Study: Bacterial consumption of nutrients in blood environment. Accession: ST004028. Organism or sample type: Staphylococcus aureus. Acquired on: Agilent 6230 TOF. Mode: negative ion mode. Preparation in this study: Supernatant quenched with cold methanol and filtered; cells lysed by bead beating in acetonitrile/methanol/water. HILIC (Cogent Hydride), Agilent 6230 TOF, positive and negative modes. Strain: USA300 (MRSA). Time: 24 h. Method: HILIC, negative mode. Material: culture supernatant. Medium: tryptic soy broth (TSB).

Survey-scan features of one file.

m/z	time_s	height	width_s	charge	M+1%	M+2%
536.265	699	5.9e3	9	-	-	-
425.200	699	5.2e3	18	-	-	-
543.296	700	4.5e4	9	1	45	-
546.263	700	3.2e4	16	-	-	-
268.053	700	3.1e4	21	-	-	-
190.038	700	2.9e4	16	-	-	-
1158.093	700	2.2e4	27	1	36	-
808.398	700	2.1e4	11	1	51	-
438.209	700	2.1e4	17	-	-	-
392.159	700	2.0e4	15	-	-	-
382.186	700	1.9e4	9	-	-	-
457.276	700	1.6e4	11	-	-	-
312.130	700	1.5e4	13	-	-	-
522.274	700	1.5e4	13	-	-	-
348.109	700	1.3e4	9	-	-	-
509.246	700	1.2e4	17	-	-	-
192.035	700	1.1e4	17	-	-	-
506.232	700	9.8e3	8	-	-	-
459.245	700	9.3e3	6	-	-	-
612.341	700	8.8e3	8	-	-	-
577.304	700	8.2e3	14	1	60	-
630.331	700	8.0e3	7	-	-	-
576.292	700	7.8e3	10	-	-	-
217.056	700	7.4e3	19	-	-	-
500.237	700	6.9e3	6	-	-	-
569.268	700	6.6e3	4	-	-	-
352.165	700	6.5e3	8	-	-	-
238.931	700	6.3e3	15	-	-	-
541.310	700	5.5e3	6	-	-	-
656.356	700	5.4e3	17	-	-	-
417.165	701	2.5e4	7	-	-	-
382.121	701	2.2e4	8	-	-	-
554.301	701	2.2e4	7	-	-	-
375.139	701	2.1e4	18	1	21	-
1134.651	701	2.1e4	22	1	68	26
361.148	701	1.8e4	5	-	-	-
314.132	701	1.8e4	7	-	-	-
383.176	701	1.3e4	7	-	-	-
1156.633	701	1.1e4	10	1	65	-
304.103	701	9.7e3	6	-	-	-
469.211	701	9.2e3	14	-	-	-
616.309	701	8.7e3	7	-	-	-
456.268	701	7.9e3	7	-	-	-
341.216	701	7.0e3	4	-	-	-
439.206	701	6.4e3	12	-	-	-
610.315	701	6.2e3	7	-	-	-
792.858	701	5.5e3	120	-	-	-
508.256	702	1.5e4	11	-	-	-
261.075	702	1.5e4	15	-	-	-
655.366	702	1.0e4	24	-	-	-
356.157	702	9.9e3	14	-	-	-
419.163	702	8.9e3	7	-	-	-
504.196	702	7.8e3	5	-	-	-
403.156	702	7.5e3	8	-	-	-
263.074	702	5.8e3	17	-	-	-
448.231	703	2.2e4	12	-	-	-
600.321	703	1.7e4	11	-	-	-
339.091	703	1.6e4	16	-	-	-
588.332	703	1.5e4	12	-	-	-
326.146	703	1.5e4	17	-	-	-
650.351	703	1.4e4	11	1	40	-
473.269	703	1.4e4	18	-	-	-
388.217	703	1.4e4	8	-	-	-
317.180	703	1.2e4	8	-	-	-
245.023	703	9.8e3	15	-	-	-
358.207	703	9.5e3	6	-	-	-
479.247	703	9.1e3	5	-	-	-
498.219	703	9.0e3	9	-	-	-
524.279	703	9.0e3	5	-	-	-
691.377	703	8.5e3	9	-	-	-
540.279	703	6.8e3	10	-	-	-
136.989	703	6.4e3	11	-	-	-
377.193	703	6.0e3	16	-	-	-
491.257	703	5.9e3	5	-	-	-
500.252	703	5.6e3	10	-	-	-
298.150	704	2.4e4	7	-	-	-
454.231	704	2.4e4	8	1	37	-
352.109	704	2.2e4	6	-	-	-
208.932	704	2.0e4	12	-	-	-
353.158	704	1.7e4	15	-	-	-
394.184	704	1.5e4	15	-	-	-
433.276	704	1.2e4	4	-	-	-
535.248	704	1.1e4	19	-	-	-
279.129	704	1.0e4	8	-	-	-
57.976	704	9.7e3	31	-	-	-
666.295	704	9.3e3	9	1	55	-
450.232	704	8.7e3	6	-	-	-
368.111	704	7.0e3	8	-	-	-
398.246	704	6.9e3	8	-	-	-
601.314	704	6.9e3	7	-	-	-
648.335	704	6.8e3	13	-	-	-
589.321	704	6.8e3	13	-	-	-
355.156	704	6.3e3	7	-	-	-
702.271	704	6.0e3	4	-	-	-
649.338	704	6.0e3	9	-	-	-
609.770	704	5.7e3	6	-	-	-
274.093	704	5.6e3	4	-	-	-
841.363	704	5.3e3	13	1	75	-
301.113	704	5.3e3	5	-	-	-
346.124	705	4.1e4	13	-	-	-
367.160	705	2.5e4	9	-	-	-
459.251	705	8.6e3	12	-	-	-
492.246	705	6.8e3	9	-	-	-
437.189	705	6.3e3	13	-	-	-
726.281	705	5.8e3	5	-	-	-
300.117	705	5.6e3	6	-	-	-
270.103	706	3.4e4	8	-	-	-
408.201	706	3.2e4	21	1	25	-
288.122	706	3.0e4	7	1	16	38
112.039	706	2.4e4	22	-	-	-
470.226	706	2.4e4	10	1	37	35
704.309	706	1.4e4	15	1	46	-
490.245	706	1.4e4	7	-	-	-
513.301	706	1.1e4	11	-	-	-
575.316	706	1.1e4	7	-	-	-
350.181	706	1.1e4	10	-	-	-
295.120	706	9.5e3	5	-	-	-
342.140	706	8.3e3	22	-	-	-
677.362	706	7.7e3	5	-	-	-
291.086	706	6.8e3	19	-	-	-
679.396	706	6.3e3	16	-	-	-
386.162	706	6.2e3	8	-	-	-
648.198	706	5.6e3	9	-	-	-
638.163	706	5.5e3	7	-	-	-
287.171	706	5.2e3	10	-	-	-
580.203	707	4.2e4	9	1	32	12
512.218	707	3.0e4	11	1	28	15
507.234	707	2.7e4	5	-	-	-
502.191	707	2.6e4	12	-	-	-
889.463	707	2.2e4	6	1	46	25
752.386	707	1.5e4	11	1	45	26
911.445	707	1.3e4	6	1	48	36
504.189	707	1.1e4	7	-	-	-
503.203	707	8.3e3	11	-	-	-
570.177	707	8.1e3	10	-	-	-
503.274	707	7.2e3	5	-	-	-
248.039	707	6.2e3	20	-	-	-
654.364	708	2.5e4	22	-	-	-
323.147	708	9.6e3	14	-	-	-
801.366	708	6.6e3	16	-	-	-
774.365	708	6.0e3	11	-	-	-
455.218	708	5.4e3	7	-	-	-
396.184	708	5.3e3	11	-	-	-
531.260	709	3.0e4	11	1	39	-
210.967	709	2.3e4	23	-	-	-
277.070	709	1.1e4	21	-	-	-
542.214	709	1.1e4	10	-	-	-
440.211	709	9.6e3	18	-	-	-
429.240	709	8.2e3	8	-	-	-
401.170	709	5.5e3	11	-	-	-
564.182	709	5.4e3	7	-	-	-
280.962	709	5.3e3	13	-	-	-
383.168	710	1.9e4	10	1	25	37
413.177	710	8.5e3	12	-	-	-
428.226	710	6.8e3	10	-	-	-
435.140	710	6.2e3	11	-	-	-
393.181	710	5.7e3	8	-	-	-
202.118	711	3.1e4	10	1	11	-
424.197	711	2.0e4	14	-	-	-
464.206	711	8.0e3	13	-	-	-
279.068	711	6.1e3	18	-	-	-
251.101	711	5.7e3	11	-	-	-
370.146	712	2.8e4	17	1	29	-
316.112	712	2.2e4	7	-	-	-
749.295	712	1.9e4	9	1	36	-
339.142	712	1.9e4	11	-	-	-
292.072	712	1.7e4	8	-	-	-
365.109	712	1.6e4	21	-	-	-
240.092	712	1.5e4	12	-	-	-
1042.504	712	1.4e4	10	1	59	-
378.187	712	1.1e4	16	-	-	-
629.260	712	1.1e4	11	1	43	-
370.088	712	1.0e4	5	-	-	-
355.086	712	1.0e4	12	-	-	-
270.956	712	1.0e4	14	-	-	-
606.284	712	9.8e3	39	-	-	-
1064.484	712	9.5e3	10	1	55	-
716.325	712	9.1e3	10	2	72	-
771.279	712	9.1e3	10	1	59	-
399.168	712	9.0e3	7	-	-	-
850.342	712	7.8e3	9	-	-	-
294.069	712	6.6e3	7	-	-	-
1086.465	712	5.9e3	14	1	70	-
341.141	712	5.8e3	14	-	-	-
793.265	712	5.6e3	9	-	-	-
753.364	713	7.9e3	5	-	-	-
616.296	713	7.3e3	11	-	-	-
355.150	713	6.0e3	8	-	-	-
356.152	713	5.3e3	7	-	-	-
369.151	714	1.4e4	11	-	-	-
551.251	714	7.3e3	4	-	-	-
495.231	714	6.1e3	13	-	-	-
304.090	714	5.2e3	10	-	-	-
144.922	715	4.3e4	40	1	17	-
134.890	715	3.1e4	12	-	-	-
237.984	715	2.9e4	41	1	13	-
132.921	715	1.8e4	45	-	-	-
90.144	715	9.0e3	17	-	-	-
484.189	715	8.2e3	4	-	-	-
325.075	715	5.8e3	12	-	-	-
402.198	716	4.2e4	18	1	21	-
164.945	716	1.4e4	11	-	-	-
211.082	716	1.4e4	15	-	-	-
318.098	716	1.0e4	9	-	-	-
913.459	717	7.1e3	6	-	-	-
747.320	717	5.9e3	10	-	-	-
176.825	718	3.4e4	9	-	-	-
778.482	718	1.3e4	16	1	45	19
246.852	718	8.4e3	9	-	-	-
175.827	718	6.2e3	10	-	-	-
250.847	718	6.1e3	8	-	-	-
180.861	719	1.9e4	10	-	-	-
388.185	719	9.7e3	13	-	-	-
248.849	719	7.6e3	11	-	-	-
278.127	719	6.9e3	9	-	-	-
184.857	719	5.2e3	14	-	-	-
178.862	720	1.5e4	14	-	-	-
242.149	720	6.9e3	11	-	-	-
111.877	720	5.9e3	12	-	-	-
760.398	721	2.6e4	13	1	49	16
182.859	721	1.2e4	11	-	-	-
180.896	721	8.0e3	15	-	-	-
148.949	721	6.2e3	17	-	-	-
164.932	723	1.6e4	10	-	-	-
240.855	723	1.0e4	33	-	-	-
173.926	723	5.3e3	31	-	-	-
174.955	724	3.6e4	15	-	-	-
238.858	724	1.6e4	33	-	-	-
136.866	724	1.6e4	13	-	-	-
163.896	724	1.1e4	37	-	-	-
551.279	724	1.0e4	16	-	-	-
126.880	724	7.4e3	12	-	-	-
190.928	724	6.7e3	18	-	-	-
232.918	724	6.2e3	18	-	-	-
519.269	725	1.4e4	17	1	39	47
541.252	725	9.1e3	17	1	43	46
384.224	726	4.3e4	12	1	20	-
242.942	726	1.2e4	15	-	-	-
498.216	726	1.1e4	15	-	-	-
111.882	726	5.9e3	13	-	-	-
597.280	726	5.5e3	15	-	-	-
420.201	727	2.3e4	16	-	-	-
858.388	727	1.0e4	15	-	-	-
647.334	727	8.8e3	15	1	44	-
90.149	727	8.8e3	7	-	-	-
836.412	727	8.7e3	17	1	55	51
442.184	727	7.6e3	14	-	-	-
452.213	727	7.3e3	12	-	-	-
868.416	727	6.7e3	15	1	48	-
520.197	727	5.8e3	12	-	-	-
622.319	727	5.3e3	17	-	-	-
166.924	728	6.1e3	21	-	-	-
523.324	729	4.5e4	14	1	31	7
800.430	729	2.0e4	14	1	48	-
995.494	729	2.0e4	12	1	62	23
559.299	729	1.7e4	15	1	40	44
748.311	729	1.0e4	8	1	51	-
581.276	729	9.6e3	21	1	39	-
637.316	729	7.9e3	14	1	39	-
591.309	729	7.3e3	17	-	-	-
295.110	730	9.2e3	21	-	-	-
422.199	730	8.9e3	16	-	-	-
849.358	730	8.1e3	7	1	48	-
502.226	732	8.9e3	9	1	36	-
349.163	733	8.4e3	17	-	-	-
421.201	733	6.8e3	20	-	-	-
583.272	734	7.3e3	19	1	49	-
567.246	734	5.9e3	18	1	42	-
721.387	734	5.3e3	16	-	-	-
360.188	735	1.6e4	9	-	-	-
396.164	735	1.6e4	10	1	26	40
251.113	735	1.4e4	15	-	-	-
365.109	735	6.9e3	13	-	-	-
491.239	735	6.7e3	14	-	-	-
707.372	735	6.0e3	15	-	-	-
529.235	735	5.4e3	17	-	-	-
740.332	736	2.2e4	9	1	47	15
546.279	736	1.3e4	12	-	-	-
537.263	736	8.8e3	15	-	-	-
798.291	736	8.0e3	11	1	44	48
645.342	736	5.8e3	13	-	-	-
693.332	737	1.4e4	8	1	39	-
410.181	737	6.0e3	11	-	-	-
287.092	737	5.5e3	15	-	-	-
527.236	738	1.2e4	15	1	33	-
829.386	738	8.5e3	9	1	52	-
624.369	738	5.6e3	14	-	-	-
267.122	739	6.7e3	11	-	-	-
134.890	741	2.5e4	17	1	16	42
631.328	741	8.4e3	15	1	45	-
762.348	741	7.4e3	9	1	43	39
447.219	741	6.8e3	14	-	-	-
735.295	742	2.4e4	8	1	42	56
543.287	742	9.3e3	7	-	-	-
483.199	742	8.5e3	9	1	35	45
524.222	742	7.1e3	10	-	-	-
915.435	742	7.1e3	9	1	59	33
797.279	742	6.7e3	8	-	-	-
937.418	742	5.3e3	10	-	-	-
745.326	743	1.2e4	8	1	42	-
775.303	743	9.5e3	7	1	55	-
1021.661	743	7.4e3	9	-	-	-
182.030	743	6.3e3	54	-	-	-
793.255	743	6.0e3	7	1	49	82
255.821	744	2.0e4	21	-	-	-
309.086	745	2.4e4	11	1	15	34
387.103	745	1.6e4	13	-	-	-
259.815	745	7.4e3	20	-	-	-
153.867	745	7.0e3	29	-	-	-
205.839	745	6.2e3	27	-	-	-
121.943	745	6.1e3	45	-	-	-
236.968	745	6.0e3	35	-	-	-
588.298	745	6.0e3	8	1	57	-
257.818	746	2.2e4	19	-	-	-
1080.604	746	2.0e4	6	1	59	21
166.832	746	1.5e4	35	1	14	-
1138.563	746	5.8e3	7	1	71	-
132.867	747	3.5e4	53	-	-	-
158.845	747	3.1e4	34	-	-	-
155.011	747	1.8e4	38	-	-	-
136.862	747	1.5e4	35	-	-	-
187.860	747	7.9e3	35	-	-	-
207.836	747	6.7e3	23	-	-	-
232.925	747	6.6e3	12	-	-	-
195.810	747	6.2e3	21	-	-	-
154.911	747	5.8e3	8	-	-	-
197.807	748	7.3e3	22	-	-	-
111.879	749	6.5e3	9	-	-	-
378.917	749	6.1e3	63	-	-	-
130.956	750	3.3e4	41	-	-	-
310.151	750	1.5e4	9	1	25	-
264.145	750	5.9e3	6	-	-	-
502.244	751	2.8e4	8	1	27	13
826.405	751	1.0e4	6	1	47	-
132.951	752	1.7e4	53	-	-	-
98.957	752	1.5e4	22	-	-	-
357.038	752	1.1e4	19	-	-	-
429.165	752	7.3e3	6	-	-	-
521.248	752	7.1e3	6	-	-	-
660.303	752	6.5e3	6	-	-	-
630.345	753	3.5e4	5	1	32	-
652.328	753	1.4e4	5	1	34	-
700.336	753	1.2e4	5	1	41	-
420.200	753	6.2e3	4	-	-	-
771.374	754	3.8e4	5	1	41	-
335.057	754	2.5e4	14	1	14	-
92.927	754	2.1e4	36	-	-	-
286.949	754	2.1e4	35	1	17	-
210.963	754	1.8e4	15	-	-	-
270.954	754	8.4e3	72	-	-	-
337.049	754	7.7e3	4	-	-	-
157.009	754	7.1e3	50	-	-	-
119.946	755	1.7e4	44	-	-	-
413.065	755	1.4e4	6	1	26	40
491.082	755	9.9e3	5	-	-	-
263.096	755	8.3e3	5	-	-	-
537.172	755	7.0e3	6	-	-	-
1037.996	755	7.0e3	48	-	-	-
592.284	755	6.9e3	5	-	-	-
628.261	755	5.3e3	5	-	-	-
164.945	756	3.6e4	20	-	-	-
460.223	756	3.4e4	6	1	25	-
208.932	756	2.0e4	12	-	-	-
232.931	756	8.8e3	14	-	-	-
306.929	756	7.4e3	23	-	-	-
518.184	756	5.4e3	4	-	-	-
94.924	757	1.5e4	28	-	-	-
146.965	757	1.1e4	69	-	-	-
353.008	757	6.2e3	17	-	-	-
531.259	758	8.4e3	5	-	-	-
1021.667	758	8.1e3	11	-	-	-
238.929	759	6.3e3	36	-	-	-
475.190	759	6.1e3	21	-	-	-
351.080	760	5.5e3	30	-	-	-
671.798	761	2.3e4	6	2	75	-
670.356	761	7.2e3	6	-	-	-
709.789	761	6.7e3	6	-	-	-
743.426	761	5.8e3	4	-	-	-
720.779	761	5.4e3	4	2	86	-
693.780	761	5.2e3	6	2	85	-
660.808	762	4.3e4	5	2	67	-
589.278	762	1.4e4	4	2	68	-
682.790	762	1.3e4	6	2	71	-
1179.562	762	1.0e4	5	1	67	-
600.268	762	6.5e3	4	-	-	-
291.120	764	2.2e4	4	1	16	-
444.209	764	2.1e4	5	1	25	-
845.374	764	7.2e3	5	-	-	-
520.255	765	4.3e4	4	-	-	-
823.392	765	2.4e4	5	1	45	-
581.305	765	2.4e4	4	1	32	-
892.397	765	2.0e4	4	1	54	-
674.324	765	1.9e4	4	-	-	-
742.445	765	1.7e4	4	-	-	-
799.377	765	1.4e4	4	1	50	-
345.151	765	1.4e4	5	-	-	-
340.115	765	9.2e3	5	-	-	-
784.386	765	5.4e3	5	-	-	-
551.299	766	1.7e4	5	-	-	-
418.132	766	1.1e4	4	-	-	-
